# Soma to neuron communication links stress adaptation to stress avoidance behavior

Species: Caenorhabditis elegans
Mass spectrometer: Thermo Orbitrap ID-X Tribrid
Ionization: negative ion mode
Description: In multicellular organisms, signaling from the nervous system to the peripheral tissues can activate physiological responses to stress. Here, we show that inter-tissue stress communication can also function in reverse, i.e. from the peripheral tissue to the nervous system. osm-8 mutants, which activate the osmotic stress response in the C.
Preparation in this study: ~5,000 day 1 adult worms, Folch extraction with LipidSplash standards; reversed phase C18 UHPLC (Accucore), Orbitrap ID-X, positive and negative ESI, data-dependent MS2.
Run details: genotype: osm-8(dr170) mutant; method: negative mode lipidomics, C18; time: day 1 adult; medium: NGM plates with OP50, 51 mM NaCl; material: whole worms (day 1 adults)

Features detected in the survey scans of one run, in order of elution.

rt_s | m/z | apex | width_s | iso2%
695 | 619.3333 | 3.9e4 | 15 | -
697 | 770.5333 | 1.6e5 | 21 | -
697 | 980.5809 | 8.7e4 | 9 | -
697 | 409.2957 | 4.2e4 | 46 | -
697 | 289.9983 | 3.9e4 | 30 | -
697 | 474.2860 | 3.7e4 | 21 | -
698 | 655.5519 | 1.3e5 | 8 | -
698 | 792.5312 | 5.3e4 | 8 | -
698 | 270.2155 | 4.1e4 | 8 | -
698 | 332.1796 | 4.0e4 | 12 | -
700 | 773.5330 | 2.7e5 | 9 | -
700 | 555.3834 | 6.7e4 | 6 | -
700 | 820.5107 | 6.1e4 | 8 | -
700 | 327.1085 | 4.1e4 | 8 | -
701 | 281.1031 | 4.8e4 | 55 | -
703 | 846.5257 | 1.2e5 | 8 | -
704 | 689.4952 | 1.2e5 | 8 | -
704 | 835.5119 | 1.1e5 | 12 | -
704 | 936.5942 | 9.1e4 | 8 | -
706 | 401.2907 | 5.0e4 | 12 | -
706 | 381.3008 | 3.9e4 | 11 | -
707 | 892.6062 | 2.4e5 | 11 | -
707 | 875.5649 | 9.7e4 | 12 | -
707 | 713.5118 | 9.5e4 | 9 | -
707 | 399.1658 | 9.2e4 | 108 | -
707 | 353.3058 | 6.3e4 | 40 | -
707 | 485.3117 | 6.2e4 | 47 | -
707 | 577.3230 | 5.5e4 | 169 | -
707 | 557.2966 | 5.0e4 | 84 | -
707 | 489.3068 | 3.8e4 | 38 | -
709 | 768.5546 | 1.2e5 | 9 | -
709 | 355.2852 | 9.2e4 | 266 | -
709 | 573.3279 | 5.9e4 | 67 | -
709 | 476.2581 | 5.1e4 | 58 | -
709 | 411.2749 | 4.5e4 | 8 | -
709 | 253.1808 | 4.3e4 | 15 | -
709 | 603.3386 | 3.8e4 | 27 | -
710 | 260.1219 | 1.0e5 | 464 | -
710 | 281.1395 | 8.2e4 | 402 | -
710 | 951.6249 | 6.8e4 | 9 | -
710 | 519.3173 | 6.7e4 | 161 | -
710 | 774.5646 | 6.5e4 | 17 | -
710 | 416.2006 | 4.9e4 | 49 | -
710 | 294.1791 | 4.4e4 | 9 | -
710 | 589.3592 | 4.2e4 | 58 | -
710 | 295.1550 | 4.2e4 | 72 | -
710 | 389.2542 | 4.1e4 | 40 | -
710 | 453.3946 | 4.1e4 | 11 | -
710 | 527.2861 | 4.0e4 | 17 | -
710 | 381.1915 | 3.9e4 | 18 | -
710 | 372.1743 | 3.7e4 | 17 | -
710 | 425.2178 | 3.7e4 | 14 | -
712 | 345.2280 | 1.2e5 | 152 | -
712 | 811.5692 | 9.8e4 | 9 | -
712 | 811.6696 | 8.7e4 | 8 | -
712 | 455.3013 | 5.1e4 | 12 | -
712 | 474.2426 | 3.9e4 | 17 | -
714 | 797.6037 | 1.4e5 | 11 | -
714 | 762.5301 | 8.5e4 | 12 | -
714 | 323.1500 | 5.2e4 | 102 | -
714 | 433.2803 | 3.7e4 | 18 | -
714 | 439.2698 | 3.7e4 | 24 | -
714 | 402.2212 | 3.7e4 | 32 | -
715 | 381.3372 | 1.5e5 | 237 | -
715 | 325.2020 | 9.8e4 | 143 | -
715 | 758.5333 | 8.9e4 | 12 | -
715 | 814.5944 | 8.4e4 | 14 | -
715 | 339.1811 | 7.7e4 | 184 | -
715 | 258.1063 | 6.9e4 | 233 | -
715 | 353.1603 | 6.3e4 | 158 | -
715 | 844.5967 | 6.1e4 | 6 | -
715 | 787.5746 | 5.8e4 | 11 | -
715 | 491.2132 | 5.6e4 | 27 | -
715 | 563.3072 | 4.9e4 | 49 | -
715 | 273.9786 | 4.7e4 | 17 | -
715 | 302.1690 | 4.5e4 | 43 | -
717 | 761.5333 | 1.0e5 | 11 | -
717 | 591.3387 | 6.2e4 | 174 | -
717 | 469.2076 | 3.7e4 | 12 | -
718 | 997.6696 | 1.5e5 | 8 | -
718 | 543.3172 | 4.2e4 | 30 | -
718 | 461.3117 | 3.9e4 | 14 | -
718 | 561.2552 | 3.9e4 | 30 | -
718 | 302.1327 | 3.9e4 | 30 | -
720 | 671.4889 | 9.7e4 | 12 | -
720 | 433.1714 | 4.9e4 | 23 | -
720 | 453.3584 | 4.6e4 | 20 | -
720 | 477.1976 | 4.5e4 | 23 | -
720 | 405.2491 | 4.2e4 | 32 | -
720 | 513.2704 | 3.9e4 | 23 | -
721 | 950.6092 | 1.6e5 | 12 | -
721 | 808.5492 | 1.3e5 | 9 | -
721 | 796.5107 | 1.1e5 | 8 | -
721 | 531.2446 | 6.4e4 | 492 | -
721 | 274.1013 | 5.7e4 | 172 | -
721 | 416.2369 | 5.4e4 | 137 | -
721 | 409.3321 | 5.4e4 | 9 | -
721 | 871.5813 | 5.0e4 | 8 | -
721 | 284.1220 | 4.8e4 | 72 | -
721 | 603.3021 | 4.5e4 | 85 | -
721 | 469.2442 | 4.2e4 | 20 | -
723 | 963.6124 | 7.4e4 | 9 | -
723 | 796.5486 | 7.1e4 | 6 | -
723 | 429.2855 | 6.1e4 | 125 | -
723 | 301.2173 | 5.1e4 | 219 | -
723 | 437.2026 | 4.0e4 | 32 | -
723 | 270.2156 | 3.8e4 | 30 | -
724 | 778.5386 | 9.5e4 | 11 | -
724 | 373.2594 | 4.1e4 | 44 | -
724 | 300.1170 | 3.7e4 | 15 | -
726 | 822.5260 | 2.3e5 | 11 | -
726 | 448.2268 | 5.6e4 | 128 | -
726 | 744.5542 | 5.2e4 | 20 | -
726 | 325.3112 | 4.8e4 | 49 | -
727 | 962.6090 | 1.2e5 | 12 | -
727 | 603.4481 | 6.6e4 | 6 | -
727 | 503.2133 | 5.3e4 | 23 | -
727 | 607.3333 | 4.9e4 | 17 | -
727 | 589.3231 | 4.8e4 | 37 | -
727 | 551.3074 | 4.1e4 | 27 | -
729 | 764.5230 | 2.3e5 | 9 | -
729 | 585.4850 | 9.4e4 | 8 | -
729 | 784.5110 | 6.7e4 | 15 | -
729 | 483.2599 | 3.7e4 | 11 | -
730 | 792.5755 | 2.5e5 | 11 | -
732 | 756.5531 | 8.1e4 | 27 | -
732 | 772.5491 | 5.3e4 | 26 | -
733 | 305.0232 | 4.4e4 | 6 | -
735 | 481.2290 | 4.0e4 | 9 | -
736 | 700.3734 | 1.1e5 | 6 | -
736 | 759.5548 | 9.1e4 | 6 | -
736 | 886.5781 | 6.8e4 | 6 | -
736 | 593.3178 | 3.9e4 | 24 | -
738 | 796.5106 | 1.6e5 | 9 | -
738 | 575.2708 | 4.9e4 | 30 | -
738 | 415.3063 | 4.6e4 | 76 | -
739 | 367.2488 | 6.1e4 | 184 | -
739 | 397.2957 | 5.6e4 | 248 | -
739 | 297.0978 | 4.7e4 | 35 | -
739 | 289.9983 | 4.3e4 | 43 | -
739 | 455.3739 | 4.2e4 | 15 | -
739 | 436.2267 | 4.0e4 | 12 | -
741 | 758.5336 | 2.5e5 | 12 | -
741 | 1486.0860 | 1.5e5 | 8 | 39
741 | 353.2695 | 9.2e4 | 46 | -
741 | 369.2644 | 8.2e4 | 41 | -
741 | 281.1759 | 7.9e4 | 17 | -
741 | 459.2962 | 6.2e4 | 32 | -
741 | 892.6063 | 5.5e4 | 17 | -
741 | 261.1706 | 5.1e4 | 52 | -
741 | 565.2866 | 4.8e4 | 17 | -
741 | 309.1343 | 4.4e4 | 15 | -
741 | 453.3946 | 3.8e4 | 14 | -
742 | 761.5331 | 1.4e5 | 12 | -
742 | 816.5754 | 1.2e5 | 12 | -
742 | 399.2386 | 1.1e5 | 269 | -
742 | 397.2230 | 8.6e4 | 62 | -
742 | 331.2126 | 5.9e4 | 35 | -
742 | 559.2760 | 5.8e4 | 26 | -
742 | 353.3059 | 4.9e4 | 50 | -
742 | 469.3170 | 4.9e4 | 11 | -
742 | 478.2374 | 4.8e4 | 64 | -
742 | 267.1602 | 4.7e4 | 105 | -
742 | 543.3173 | 4.4e4 | 11 | -
742 | 459.1870 | 4.2e4 | 67 | -
742 | 273.9786 | 4.2e4 | 18 | -
742 | 499.3275 | 4.2e4 | 53 | -
744 | 730.5385 | 9.5e4 | 11 | -
744 | 409.3321 | 4.9e4 | 33 | -
744 | 850.5590 | 4.8e4 | 9 | -
744 | 545.3331 | 4.5e4 | 50 | -
744 | 367.1759 | 4.4e4 | 33 | -
744 | 439.3790 | 4.4e4 | 14 | -
744 | 409.2958 | 4.1e4 | 40 | -
744 | 471.3326 | 3.9e4 | 38 | -
744 | 460.2631 | 3.7e4 | 6 | -
746 | 833.5658 | 1.2e5 | 17 | -
746 | 313.2020 | 8.1e4 | 527 | -
746 | 559.3486 | 5.7e4 | 75 | -
746 | 397.2593 | 4.9e4 | 87 | -
746 | 446.2475 | 4.8e4 | 76 | -
746 | 455.3012 | 4.7e4 | 84 | -
746 | 415.1607 | 4.7e4 | 85 | -
746 | 579.3022 | 4.1e4 | 17 | -
746 | 399.3113 | 3.9e4 | 21 | -
746 | 478.2737 | 3.8e4 | 17 | -
746 | 489.3067 | 3.8e4 | 15 | -
746 | 302.1326 | 3.7e4 | 32 | -
747 | 806.5468 | 6.7e4 | 14 | -
747 | 280.2363 | 5.0e4 | 175 | -
747 | 407.2284 | 4.1e4 | 14 | -
747 | 461.3117 | 3.9e4 | 29 | -
749 | 734.5127 | 1.8e5 | 8 | -
749 | 767.6036 | 1.4e5 | 9 | -
749 | 994.5967 | 7.1e4 | 15 | -
750 | 894.6216 | 7.9e4 | 11 | -
750 | 314.0775 | 5.1e4 | 6 | -
752 | 297.0472 | 1.0e5 | 8 | -
752 | 826.5593 | 9.3e4 | 11 | -
752 | 834.5267 | 6.4e4 | 6 | -
752 | 457.3168 | 4.7e4 | 27 | -
752 | 253.1808 | 4.5e4 | 30 | -
753 | 434.2111 | 7.4e4 | 382 | -
753 | 425.2906 | 5.7e4 | 27 | -
753 | 723.5202 | 4.9e4 | 6 | -
753 | 605.3179 | 4.9e4 | 76 | -
753 | 321.1919 | 4.8e4 | 91 | -
753 | 300.1169 | 4.1e4 | 9 | -
753 | 537.3462 | 3.7e4 | 24 | -
753 | 536.2795 | 3.7e4 | 20 | -
755 | 443.2473 | 2.5e5 | 14 | -
755 | 808.5491 | 2.1e5 | 9 | -
755 | 843.5941 | 6.3e4 | 9 | -
755 | 469.3533 | 5.4e4 | 52 | -
755 | 389.2542 | 5.1e4 | 30 | -
755 | 381.1915 | 4.4e4 | 29 | -
755 | 276.1534 | 3.8e4 | 27 | -
756 | 272.1221 | 7.8e4 | 254 | -
756 | 575.3437 | 6.2e4 | 123 | -
756 | 491.2133 | 5.2e4 | 62 | -
756 | 257.2397 | 4.9e4 | 169 | -
756 | 481.2290 | 4.7e4 | 33 | -
756 | 827.5184 | 4.5e4 | 6 | -
756 | 563.3073 | 4.4e4 | 56 | -
756 | 416.2006 | 4.1e4 | 56 | -
756 | 270.2155 | 4.1e4 | 18 | -
756 | 479.2496 | 4.0e4 | 38 | -
756 | 483.3687 | 4.0e4 | 12 | -
756 | 497.3845 | 3.9e4 | 24 | -
756 | 547.2391 | 3.9e4 | 9 | -
758 | 928.5287 | 8.4e4 | 9 | -
758 | 864.6109 | 8.1e4 | 8 | -
758 | 474.2864 | 5.4e4 | 33 | -
758 | 474.2426 | 5.0e4 | 23 | -
758 | 344.1793 | 4.4e4 | 29 | -
758 | 383.3164 | 4.0e4 | 38 | -
758 | 467.3377 | 4.0e4 | 11 | -
758 | 587.2706 | 3.7e4 | 21 | -
759 | 798.5646 | 1.2e5 | 9 | -
759 | 820.6168 | 7.6e4 | 8 | -
761 | 659.4891 | 1.4e5 | 11 | -
761 | 429.1765 | 6.7e4 | 70 | -
761 | 435.1870 | 4.5e4 | 52 | -
761 | 900.5936 | 4.5e4 | 11 | -
761 | 367.1759 | 4.3e4 | 29 | -
761 | 557.2964 | 4.1e4 | 17 | -
762 | 720.3549 | 1.2e5 | 9 | -
762 | 813.5724 | 5.8e4 | 6 | -
762 | 822.5264 | 5.2e4 | 6 | -
764 | 786.5647 | 2.3e5 | 9 | -
764 | 962.6094 | 1.5e5 | 9 | -
764 | 299.0061 | 4.7e4 | 14 | -
764 | 1044.6116 | 4.4e4 | 6 | -
764 | 446.2476 | 3.7e4 | 18 | -
765 | 848.5417 | 1.2e5 | 8 | -
765 | 784.5104 | 4.8e4 | 9 | -
765 | 393.1765 | 4.0e4 | 24 | -
765 | 411.2386 | 3.9e4 | 14 | -
765 | 325.3111 | 3.8e4 | 6 | -
767 | 575.2708 | 3.7e4 | 32 | -
768 | 297.0979 | 4.2e4 | 47 | -
770 | 979.6593 | 5.8e4 | 8 | -
770 | 453.2340 | 3.9e4 | 38 | -
771 | 894.6220 | 9.5e4 | 11 | -
771 | 762.5654 | 6.2e4 | 9 | -
771 | 896.5625 | 5.9e4 | 8 | -
773 | 868.6068 | 2.6e5 | 11 | 16
773 | 722.5128 | 7.6e4 | 8 | -
773 | 761.5535 | 7.3e4 | 15 | -
773 | 473.4000 | 5.6e4 | 6 | -
773 | 494.2238 | 4.1e4 | 12 | -
774 | 810.5263 | 1.9e5 | 12 | -
774 | 311.1136 | 5.3e4 | 275 | -
774 | 838.5574 | 3.7e4 | 9 | -
776 | 690.5525 | 2.3e5 | 8 | -
776 | 663.5340 | 8.3e4 | 6 | -
776 | 769.5807 | 6.0e4 | 8 | -
776 | 748.5284 | 4.5e4 | 8 | -
776 | 317.9768 | 4.1e4 | 21 | -
777 | 305.0231 | 4.1e4 | 20 | -
779 | 815.6617 | 7.6e4 | 6 | -
779 | 736.5286 | 7.6e4 | 8 | -
779 | 760.5284 | 6.4e4 | 6 | -
780 | 819.6227 | 2.3e5 | 11 | -
780 | 435.1871 | 4.7e4 | 11 | -
780 | 331.2127 | 4.6e4 | 18 | -
780 | 448.2270 | 3.7e4 | 12 | -
782 | 784.5120 | 2.0e5 | 9 | -
782 | 938.6097 | 2.0e5 | 9 | -
782 | 742.5395 | 1.1e5 | 9 | -
782 | 792.5752 | 8.1e4 | 9 | -
782 | 859.5810 | 5.8e4 | 6 | -
782 | 389.2543 | 4.5e4 | 9 | -
782 | 545.3331 | 4.2e4 | 21 | -
782 | 478.2376 | 4.1e4 | 38 | -
782 | 253.1809 | 3.8e4 | 29 | -
784 | 503.2498 | 1.2e5 | 82 | -
784 | 810.5643 | 8.3e4 | 8 | -
784 | 900.5936 | 7.2e4 | 14 | -
784 | 746.5338 | 5.7e4 | 9 | -
784 | 842.5906 | 4.9e4 | 14 | -
784 | 309.2799 | 4.4e4 | 65 | -
784 | 373.2593 | 4.4e4 | 8 | -
784 | 485.3118 | 4.2e4 | 40 | -
784 | 593.3178 | 4.1e4 | 11 | -
784 | 381.1915 | 4.1e4 | 11 | -
784 | 503.2131 | 4.0e4 | 33 | -
784 | 425.2178 | 3.9e4 | 43 | -
784 | 527.2858 | 3.8e4 | 29 | -
785 | 810.5261 | 2.1e5 | 11 | -
785 | 780.5542 | 1.1e5 | 9 | -
785 | 857.5535 | 7.3e4 | 14 | -
785 | 445.2805 | 6.4e4 | 310 | -
785 | 325.3112 | 4.9e4 | 17 | -
785 | 415.1608 | 4.9e4 | 38 | -
785 | 289.9983 | 4.3e4 | 26 | -
785 | 383.3164 | 4.2e4 | 23 | -
787 | 343.2488 | 9.4e4 | 23 | -
787 | 1488.1011 | 6.8e4 | 8 | -
787 | 345.1189 | 4.7e4 | 140 | -
787 | 467.3377 | 4.2e4 | 21 | -
788 | 300.1533 | 6.2e4 | 70 | -
788 | 483.3689 | 4.8e4 | 40 | -
788 | 646.2968 | 4.4e4 | 18 | -
788 | 401.2907 | 4.3e4 | 21 | -
788 | 427.3427 | 4.3e4 | 131 | -
788 | 478.2738 | 3.9e4 | 20 | -
788 | 471.3326 | 3.8e4 | 30 | -
790 | 495.4779 | 1.0e5 | 8 | -
790 | 281.1031 | 4.8e4 | 72 | -
790 | 543.3173 | 4.5e4 | 17 | -
790 | 513.2705 | 4.2e4 | 20 | -
791 | 325.1657 | 1.3e5 | 221 | -
791 | 471.2962 | 5.7e4 | 73 | -
791 | 766.5385 | 5.6e4 | 12 | -
791 | 848.5840 | 5.5e4 | 14 | -
791 | 443.3012 | 5.3e4 | 41 | -
791 | 399.3112 | 5.0e4 | 24 | -
791 | 420.2319 | 4.9e4 | 85 | -
791 | 433.2805 | 4.8e4 | 23 | -
791 | 457.3169 | 4.8e4 | 68 | -
791 | 476.2581 | 4.5e4 | 27 | -
791 | 821.5657 | 4.4e4 | 15 | -
791 | 603.3388 | 4.0e4 | 15 | -
791 | 520.2842 | 4.0e4 | 11 | -
793 | 705.3163 | 1.4e5 | 12 | -
793 | 645.2953 | 6.8e4 | 24 | -
793 | 906.6216 | 5.3e4 | 9 | -
793 | 270.2519 | 4.2e4 | 23 | -
793 | 344.1794 | 4.0e4 | 30 | -
793 | 469.2807 | 3.9e4 | 30 | -
794 | 499.3275 | 5.5e4 | 35 | -
794 | 323.1500 | 5.1e4 | 76 | -
794 | 254.2206 | 5.1e4 | 40 | -
794 | 409.2957 | 5.0e4 | 52 | -
794 | 513.3067 | 4.8e4 | 135 | -
794 | 302.1691 | 4.6e4 | 33 | -
794 | 295.1550 | 4.3e4 | 14 | -
794 | 587.3073 | 4.2e4 | 49 | -
794 | 513.3431 | 4.2e4 | 20 | -
796 | 718.3143 | 2.0e5 | 11 | -
796 | 847.5812 | 9.0e4 | 17 | -
796 | 1008.6123 | 6.0e4 | 18 | -
796 | 820.5625 | 4.8e4 | 12 | -
796 | 411.2384 | 4.2e4 | 18 | -
796 | 281.1758 | 4.0e4 | 27 | -
796 | 430.2161 | 3.8e4 | 21 | -
796 | 339.2174 | 3.7e4 | 36 | -
797 | 257.2121 | 4.4e4 | 15 | -
797 | 302.1325 | 4.0e4 | 9 | -
797 | 273.9786 | 4.0e4 | 9 | -
797 | 537.3462 | 3.7e4 | 46 | -
799 | 527.5043 | 9.4e4 | 8 | -
799 | 822.5261 | 7.4e4 | 8 | -
800 | 724.5270 | 2.3e5 | 12 | -
800 | 690.5076 | 2.3e5 | 9 | -
800 | 859.6507 | 1.6e5 | 8 | -
800 | 549.2552 | 4.0e4 | 24 | -
805 | 851.6487 | 1.6e5 | 11 | -
805 | 774.5650 | 7.1e4 | 9 | -
805 | 453.2340 | 4.0e4 | 38 | -
805 | 803.5911 | 3.9e4 | 6 | -
806 | 744.5551 | 9.4e4 | 15 | -
806 | 727.5277 | 7.1e4 | 9 | -
806 | 798.5262 | 6.1e4 | 9 | -
806 | 868.5675 | 5.8e4 | 8 | -
808 | 762.5438 | 1.9e5 | 9 | -
808 | 742.5394 | 1.6e5 | 8 | -
808 | 457.4261 | 6.6e4 | 8 | -
808 | 894.6221 | 6.6e4 | 11 | -
808 | 860.5412 | 6.0e4 | 9 | -
808 | 849.5273 | 4.6e4 | 9 | -
808 | 768.5543 | 4.6e4 | 8 | -
808 | 806.5915 | 3.8e4 | 6 | -
809 | 852.6117 | 1.5e5 | 9 | -
809 | 748.5511 | 6.4e4 | 11 | -
809 | 305.1242 | 6.1e4 | 222 | -
809 | 305.0231 | 5.2e4 | 20 | -
809 | 317.9768 | 4.1e4 | 26 | -
811 | 747.5548 | 7.0e4 | 9 | -
